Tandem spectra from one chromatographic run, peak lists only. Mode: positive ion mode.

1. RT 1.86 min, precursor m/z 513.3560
Mass: 86.098; 104.110; 105.113; 125.003; 133.080; 184.073; 185.075; 186.079; 187.082; 250.984; 265.176; 273.196; 327.204; 328.202; 393.186; 432.384; 442.388; 453.157; 457.153; 460.380; 477.390; 478.388; 478.407; 493.350; 495.352; 496.404
rel. int.: 1; 2; 1; 1; 2; 8; 6; 7; 2; 1; 1; 1; 2; 3; 2; 5; 2; 2; 100; 3; 2; 2; 6; 1; 11; 8

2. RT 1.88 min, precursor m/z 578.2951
Mass: 88.113; 104.107; 119.086; 133.063; 135.083; 147.022; 165.033; 183.042; 184.072; 192.965; 229.002; 235.141; 237.165; 309.135; 321.213; 393.083; 398.204; 399.220; 413.197; 415.196; 435.172; 449.142; 457.203; 459.202; 475.196; 477.174; 479.208; 491.225; 502.319; 518.258; 519.285; 520.338; 533.281; 533.303; 537.127; 561.272
rel. int.: 38; 4; 15; 4; 3; 4; 5; 5; 16; 3; 24; 3; 12; 3; 3; 9; 5; 6; 7; 4; 100; 5; 91; 3; 3; 4; 8; 21; 3; 72; 3; 39; 30; 5; 5; 7

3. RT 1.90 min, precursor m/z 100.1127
Mass: 53.042; 55.058; 83.088; 100.114
rel. int.: 5; 100; 69; 59

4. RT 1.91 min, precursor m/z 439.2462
Mass: 100.115; 101.022; 107.084; 119.085; 129.056; 133.065; 133.102; 135.079; 149.097; 159.114; 161.131; 173.096; 199.109; 207.102; 263.126; 266.287; 267.285; 285.297; 305.173; 319.194; 320.200; 337.209; 340.311; 379.219; 404.313; 421.294; 422.354; 439.248
rel. int.: 1; 2; 3; 1; 2; 3; 1; 6; 2; 2; 2; 1; 2; 6; 5; 2; 3; 4; 2; 100; 4; 1; 1; 14; 1; 3; 3; 56

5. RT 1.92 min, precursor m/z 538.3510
Mass: 100.113; 104.106; 121.100; 161.131; 240.091; 245.164; 251.197; 259.012; 279.228; 305.170; 327.197; 343.263; 369.264; 371.288; 391.357; 419.321; 419.388; 435.238; 437.170; 439.248; 465.172; 467.370; 467.394; 473.275; 477.185; 478.190; 480.342; 485.265; 485.398; 497.187; 503.409; 521.180; 521.253; 521.417; 532.335; 538.354
rel. int.: 14; 4; 2; 3; 3; 5; 5; 18; 4; 8; 5; 4; 2; 2; 6; 2; 4; 3; 13; 21; 9; 5; 8; 3; 3; 14; 100; 8; 27; 9; 63; 3; 12; 49; 17; 53

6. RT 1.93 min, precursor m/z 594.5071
Mass: 86.099; 95.087; 100.113; 104.111; 133.062; 184.073; 223.161; 277.224; 279.232; 401.346; 415.371; 419.344; 429.376; 447.378; 449.362; 463.380; 465.178; 477.390; 478.266; 493.348; 495.363; 511.350; 523.450; 534.298; 535.276; 541.432; 541.457; 558.461; 559.471; 576.469; 577.454; 577.505; 594.507
rel. int.: 3; 3; 20; 3; 3; 91; 2; 11; 7; 6; 4; 3; 3; 11; 6; 5; 3; 4; 4; 3; 3; 9; 5; 4; 3; 3; 20; 2; 85; 13; 6; 4; 100

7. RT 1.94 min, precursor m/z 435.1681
Mass: 82.990; 83.053; 117.009; 135.026; 147.019; 147.122; 159.020; 165.031; 183.042; 198.989; 211.048; 215.090; 229.003; 247.003; 334.173; 352.203; 379.104; 417.146; 417.310; 435.167
rel. int.: 4; 2; 7; 2; 8; 1; 1; 19; 16; 2; 1; 4; 47; 2; 1; 1; 14; 3; 5; 100

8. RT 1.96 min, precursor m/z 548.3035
Mass: 104.107; 119.086; 133.065; 184.074; 235.148; 243.100; 263.129; 307.119; 313.121; 397.201; 411.181; 447.193; 489.236; 492.278; 503.256; 530.362; 531.274; 548.303
rel. int.: 2; 30; 7; 7; 2; 1; 10; 4; 1; 10; 6; 2; 5; 1; 3; 3; 100; 48

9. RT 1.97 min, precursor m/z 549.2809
Mass: 59.063; 104.106; 119.085; 120.090; 133.065; 134.067; 135.083; 184.073; 236.148; 263.126; 264.131; 279.119; 307.118; 308.120; 335.179; 377.091; 397.202; 398.204; 411.179; 412.180; 433.155; 448.196; 489.227; 490.241; 504.262; 531.276; 531.369; 532.277
rel. int.: 1; 1; 24; 9; 4; 2; 1; 4; 1; 6; 5; 1; 2; 2; 1; 2; 3; 7; 1; 2; 3; 2; 2; 1; 3; 2; 2; 100

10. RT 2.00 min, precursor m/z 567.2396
Mass: 59.063; 100.113; 213.045; 259.006; 385.276; 403.273; 403.299; 447.165; 447.272; 447.296; 466.173; 466.194; 507.177; 507.294; 507.319; 507.339; 507.357; 509.384; 514.416; 526.244; 531.404; 532.353; 532.449; 549.464; 567.236
rel. int.: 15; 2; 1; 1; 1; 1; 3; 1; 13; 4; 5; 5; 1; 3; 2; 1; 2; 1; 1; 8; 1; 2; 3; 1; 100

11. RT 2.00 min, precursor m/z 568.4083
Mass: 104.108; 184.074; 492.342; 510.356; 568.407
rel. int.: 2; 11; 8; 100; 16

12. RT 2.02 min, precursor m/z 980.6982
Mass: 473.264; 492.344; 510.361; 532.336; 533.345; 767.468; 980.694
rel. int.: 6; 21; 1; 100; 2; 2; 64

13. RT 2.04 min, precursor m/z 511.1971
Mass: 86.099; 104.108; 105.112; 124.999; 184.074; 185.077; 258.107; 328.295; 434.275; 455.137; 492.352; 493.348; 511.198
rel. int.: 3; 18; 4; 5; 78; 20; 4; 3; 4; 48; 3; 38; 100

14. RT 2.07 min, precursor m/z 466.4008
Mass: 89.058; 93.067; 111.123; 119.083; 133.087; 163.149; 165.162; 177.113; 189.164; 191.135; 205.158; 207.175; 219.215; 223.169; 225.187; 239.148; 279.234; 283.189; 284.183; 301.227; 301.261; 305.217; 321.277; 343.266; 347.285; 385.342; 389.342; 395.334; 395.350; 403.360; 413.343; 421.364; 431.354; 449.149; 449.363; 466.405
rel. int.: 2; 1; 1; 1; 2; 2; 1; 1; 3; 1; 2; 3; 1; 2; 1; 16; 5; 1; 1; 2; 1; 2; 2; 2; 2; 1; 4; 2; 1; 15; 21; 2; 24; 1; 32; 100

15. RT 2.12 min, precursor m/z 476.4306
Mass: 55.055; 83.085; 83.092; 100.112; 119.085; 133.087; 195.124; 251.039; 267.140; 295.196; 296.198; 310.154; 313.202; 355.219; 356.220; 356.253; 377.330; 393.177; 415.257; 416.279; 423.319; 441.318; 458.370; 459.280; 476.429
rel. int.: 1; 1; 1; 23; 1; 2; 2; 1; 1; 11; 27; 1; 1; 3; 11; 2; 3; 1; 1; 3; 1; 1; 1; 2; 100

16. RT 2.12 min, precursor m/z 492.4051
Mass: 109.108; 124.999; 135.119; 141.016; 159.025; 163.109; 167.111; 187.147; 205.156; 215.176; 223.165; 233.180; 240.166; 251.045; 251.201; 291.237; 307.112; 319.264; 323.035; 363.170; 379.092; 380.100; 411.086; 415.363; 419.233; 429.371; 433.165; 433.269; 433.290; 436.169; 439.353; 457.336; 457.365; 474.403; 475.295; 475.376
rel. int.: 4; 7; 4; 6; 4; 4; 4; 5; 7; 4; 8; 6; 8; 10; 49; 6; 21; 4; 7; 54; 6; 14; 7; 8; 31; 9; 9; 26; 5; 10; 20; 4; 34; 8; 61; 100

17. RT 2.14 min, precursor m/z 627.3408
Mass: 59.064; 96.085; 97.078; 133.068; 139.122; 219.173; 231.162; 276.202; 293.210; 377.091; 526.380; 532.271; 567.301; 591.389; 610.234; 610.261; 627.343
rel. int.: 3; 1; 38; 1; 7; 1; 1; 2; 1; 2; 1; 4; 6; 2; 2; 12; 100

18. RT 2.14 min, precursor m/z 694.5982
Mass: 55.060; 83.086; 100.113; 163.122; 164.118; 184.072; 206.153; 279.227; 377.198; 378.193; 378.211; 405.359; 438.215; 559.470; 573.414; 574.419; 577.481; 579.531; 595.509; 613.495; 632.405; 633.436; 633.462; 634.358; 634.438; 634.482; 650.456; 677.476; 677.520; 694.593
rel. int.: 1; 1; 14; 1; 2; 9; 1; 1; 5; 3; 1; 1; 1; 2; 9; 37; 3; 39; 3; 1; 1; 3; 1; 1; 31; 2; 1; 2; 1; 100

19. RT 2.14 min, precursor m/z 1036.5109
Mass: 119.085; 235.148; 263.128; 307.116; 397.201; 411.180; 489.222; 531.273; 547.269; 548.299; 1036.507
rel. int.: 3; 1; 2; 2; 6; 4; 1; 100; 2; 42; 35

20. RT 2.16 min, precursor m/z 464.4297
Mass: 57.074; 84.082; 88.113; 100.115; 127.091; 161.135; 171.137; 189.120; 198.052; 223.172; 292.302; 305.212; 310.313; 363.184; 365.218; 383.337; 387.324; 390.274; 401.338; 401.355; 404.242; 411.324; 411.341; 429.302; 429.328; 429.344; 446.300; 447.323; 447.342; 464.435
rel. int.: 3; 2; 30; 2; 2; 3; 100; 2; 4; 10; 61; 2; 50; 9; 4; 13; 3; 14; 12; 4; 3; 18; 5; 4; 11; 15; 52; 4; 21; 35

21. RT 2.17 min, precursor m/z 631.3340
Mass: 83.087; 100.113; 101.113; 119.086; 120.089; 133.065; 134.068; 235.151; 236.152; 243.104; 263.129; 264.131; 307.118; 308.122; 397.201; 398.204; 411.182; 412.184; 531.274; 532.277; 546.353; 629.370
rel. int.: 3; 27; 10; 28; 9; 8; 2; 2; 2; 1; 11; 7; 4; 3; 10; 15; 4; 6; 24; 100; 2; 3

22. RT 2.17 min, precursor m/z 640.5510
Mass: 83.086; 100.114; 109.070; 127.110; 279.228; 279.242; 293.200; 293.228; 295.195; 309.250; 341.246; 360.257; 362.236; 383.219; 391.366; 405.374; 417.322; 434.151; 497.354; 541.468; 559.467; 562.384; 577.478; 580.300; 580.313; 580.359; 580.394; 580.438; 595.498; 605.429; 605.463; 605.514; 622.439; 623.477; 638.462; 640.548
rel. int.: 1; 5; 2; 1; 2; 1; 1; 1; 1; 1; 1; 4; 2; 1; 2; 2; 1; 1; 2; 1; 12; 1; 15; 2; 2; 2; 12; 3; 9; 2; 3; 1; 4; 3; 1; 100

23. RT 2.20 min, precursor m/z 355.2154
Mass: 295.194; 296.198; 313.205; 355.216
rel. int.: 100; 1; 2; 12

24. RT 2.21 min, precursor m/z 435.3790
Mass: 59.063; 84.086; 95.089; 105.067; 117.013; 127.082; 147.014; 183.039; 229.000; 267.184; 310.181; 311.168; 315.168; 336.230; 349.221; 352.161; 352.198; 375.230; 377.198; 394.144; 399.324; 400.284; 417.274; 417.335; 417.366; 418.309; 435.377
rel. int.: 14; 6; 2; 3; 2; 4; 3; 5; 11; 3; 4; 5; 1; 4; 1; 1; 23; 9; 8; 2; 4; 5; 5; 15; 19; 5; 100

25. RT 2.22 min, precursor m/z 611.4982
Mass: 184.070; 277.217; 279.230; 280.236; 294.267; 295.196; 295.227; 296.223; 313.207; 355.218; 404.367; 460.357; 522.435; 524.374; 540.444; 551.350; 551.432; 553.245; 558.465; 576.471; 593.484; 594.482
rel. int.: 1; 2; 2; 2; 1; 94; 1; 1; 2; 3; 1; 1; 1; 6; 1; 4; 100; 1; 6; 13; 2; 11

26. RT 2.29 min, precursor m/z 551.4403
Mass: 59.062; 100.113; 101.123; 104.107; 119.086; 120.090; 135.078; 181.020; 184.074; 185.076; 237.163; 238.169; 264.142; 265.135; 279.128; 280.123; 295.211; 308.118; 309.133; 310.139; 399.211; 413.192; 414.185; 414.203; 431.245; 478.182; 491.229; 506.360; 507.367; 515.451; 521.264; 533.288; 533.450; 533.473; 534.288; 551.443
rel. int.: 10; 3; 2; 1; 14; 6; 2; 2; 5; 3; 5; 4; 1; 2; 2; 2; 1; 2; 2; 3; 1; 7; 2; 2; 2; 2; 4; 7; 4; 3; 4; 3; 3; 3; 72; 100

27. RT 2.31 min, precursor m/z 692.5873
Mass: 83.087; 100.113; 104.111; 162.128; 184.073; 219.172; 279.233; 295.115; 407.259; 487.284; 541.298; 541.326; 546.349; 546.364; 547.351; 557.460; 575.477; 593.473; 617.452; 630.303; 632.179; 632.324; 632.355; 632.415; 632.433; 633.444; 675.364; 675.399; 692.580
rel. int.: 1; 13; 1; 1; 3; 1; 1; 1; 1; 1; 1; 1; 1; 3; 1; 1; 2; 6; 1; 1; 1; 1; 1; 2; 2; 1; 1; 1; 100

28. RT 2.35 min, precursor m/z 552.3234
Mass: 86.096; 88.074; 88.113; 100.108; 104.106; 119.087; 120.089; 133.065; 165.043; 175.079; 184.072; 220.119; 225.072; 235.149; 237.165; 279.232; 280.125; 313.142; 331.146; 449.250; 449.270; 453.409; 455.139; 465.213; 465.223; 478.330; 494.361; 496.334; 508.380; 511.187; 511.205; 517.414; 535.294; 535.324; 535.448; 552.322
rel. int.: 1; 1; 18; 1; 1; 3; 1; 1; 1; 1; 9; 2; 2; 13; 1; 2; 1; 1; 18; 2; 2; 1; 7; 1; 2; 3; 4; 13; 1; 3; 5; 1; 9; 1; 1; 100

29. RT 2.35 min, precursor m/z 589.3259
Mass: 59.063; 531.268; 589.326
rel. int.: 13; 1; 100

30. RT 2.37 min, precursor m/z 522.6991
Mass: 100.115; 104.106; 132.137; 184.075; 459.221; 468.388; 469.377; 486.416; 487.417; 500.802; 504.336; 504.398; 504.414; 505.413
rel. int.: 14; 17; 23; 100; 12; 12; 18; 43; 31; 25; 56; 44; 6; 50

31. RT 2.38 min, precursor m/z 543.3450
Mass: 86.098; 104.109; 124.998; 162.946; 236.979; 240.100; 316.947; 321.234; 323.226; 329.209; 330.210; 341.302; 343.671; 346.026; 395.181; 447.212; 447.281; 459.217; 484.239; 490.435; 503.236; 506.290; 506.360; 513.806; 525.392; 541.624; 543.345
rel. int.: 1; 6; 1; 1; 1; 1; 1; 1; 1; 1; 1; 3; 1; 1; 1; 1; 1; 4; 1; 1; 1; 2; 12; 5; 1; 1; 100

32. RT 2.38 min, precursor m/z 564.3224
Mass: 100.113; 104.109; 119.087; 131.085; 145.101; 181.116; 197.079; 216.173; 219.120; 219.169; 220.122; 220.134; 223.147; 225.070; 235.149; 237.162; 251.142; 281.110; 282.166; 299.134; 313.130; 313.146; 331.147; 413.346; 422.785; 423.292; 465.216; 465.369; 504.291; 505.256; 511.407; 523.209; 529.432; 547.309; 547.435; 564.329
rel. int.: 6; 2; 1; 1; 1; 2; 1; 1; 2; 1; 3; 3; 6; 2; 37; 6; 1; 1; 2; 1; 4; 2; 42; 1; 1; 3; 12; 1; 1; 7; 2; 2; 6; 3; 8; 100

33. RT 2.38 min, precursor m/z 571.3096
Mass: 59.061; 59.067; 133.082; 511.319
rel. int.: 17; 100; 39; 77

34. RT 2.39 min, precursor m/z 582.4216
Mass: 104.108; 184.074; 506.362; 524.372; 582.427
rel. int.: 2; 10; 8; 100; 14

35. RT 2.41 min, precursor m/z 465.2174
Mass: 119.089; 131.084; 197.071; 207.123; 220.122; 222.139; 223.147; 225.068; 235.146; 237.165; 249.164; 281.112; 299.113; 299.128; 313.130; 331.145; 344.003; 344.020; 361.203; 366.212; 382.212; 403.208; 405.216; 430.353; 447.341; 448.119; 465.219
rel. int.: 4; 4; 14; 2; 32; 7; 15; 10; 100; 13; 4; 9; 4; 5; 8; 60; 5; 2; 31; 4; 1; 4; 13; 2; 5; 1; 31

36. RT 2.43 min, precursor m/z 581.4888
Mass: 59.063; 101.122; 155.005; 184.071; 185.080; 234.232; 260.242; 327.226; 339.189; 341.308; 369.351; 370.353; 403.350; 421.266; 455.126; 460.217; 462.295; 464.304; 464.321; 482.322; 487.278; 521.282; 521.325; 521.370; 522.304; 523.352; 524.356; 545.483; 546.354; 546.420; 563.351; 563.473; 563.496; 564.426; 564.439; 581.483
rel. int.: 10; 1; 1; 3; 2; 2; 2; 1; 2; 13; 13; 40; 1; 3; 2; 4; 2; 4; 7; 52; 2; 10; 3; 2; 1; 6; 3; 1; 5; 4; 2; 3; 1; 2; 1; 100

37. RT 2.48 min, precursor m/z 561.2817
Mass: 59.064; 100.119; 195.120; 321.238; 399.279; 441.161; 441.180; 441.256; 457.311; 459.217; 461.278; 478.011; 479.194; 479.210; 479.218; 501.117; 501.174; 501.207; 501.292; 501.325; 543.378; 543.406; 543.442; 543.472; 544.463; 559.463; 561.285
rel. int.: 9; 1; 1; 2; 1; 2; 1; 2; 2; 2; 1; 1; 5; 4; 1; 4; 1; 1; 1; 3; 4; 1; 1; 2; 2; 1; 100

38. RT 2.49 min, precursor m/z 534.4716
Mass: 83.088; 100.113; 119.084; 119.103; 120.090; 133.071; 239.151; 397.047; 400.208; 413.194; 414.197; 433.160; 435.277; 435.357; 435.376; 499.383; 517.406; 532.766; 534.471
rel. int.: 2; 13; 2; 1; 2; 1; 2; 1; 1; 1; 1; 1; 1; 1; 1; 1; 1; 1; 100

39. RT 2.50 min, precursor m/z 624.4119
Mass: 59.065; 100.116; 184.068; 185.074; 291.211; 293.221; 459.221; 504.292; 520.257; 525.369; 526.274; 562.308; 563.400; 564.206; 564.358; 571.481; 589.473; 606.398; 607.458; 607.502; 624.414
rel. int.: 10; 4; 2; 1; 2; 2; 2; 5; 1; 6; 2; 14; 3; 1; 2; 1; 3; 3; 7; 2; 100

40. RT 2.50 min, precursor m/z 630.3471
Mass: 83.087; 100.113; 119.086; 133.065; 235.148; 243.102; 263.128; 307.118; 397.201; 411.181; 531.274; 628.369
rel. int.: 1; 15; 25; 6; 2; 1; 10; 4; 15; 8; 100; 1

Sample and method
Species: Homo sapiens
Sample: material: plasma; treatment: peak exercise; method: reversed-phase LC-MS, positive mode, QTOF; clinical group: healthy control
Data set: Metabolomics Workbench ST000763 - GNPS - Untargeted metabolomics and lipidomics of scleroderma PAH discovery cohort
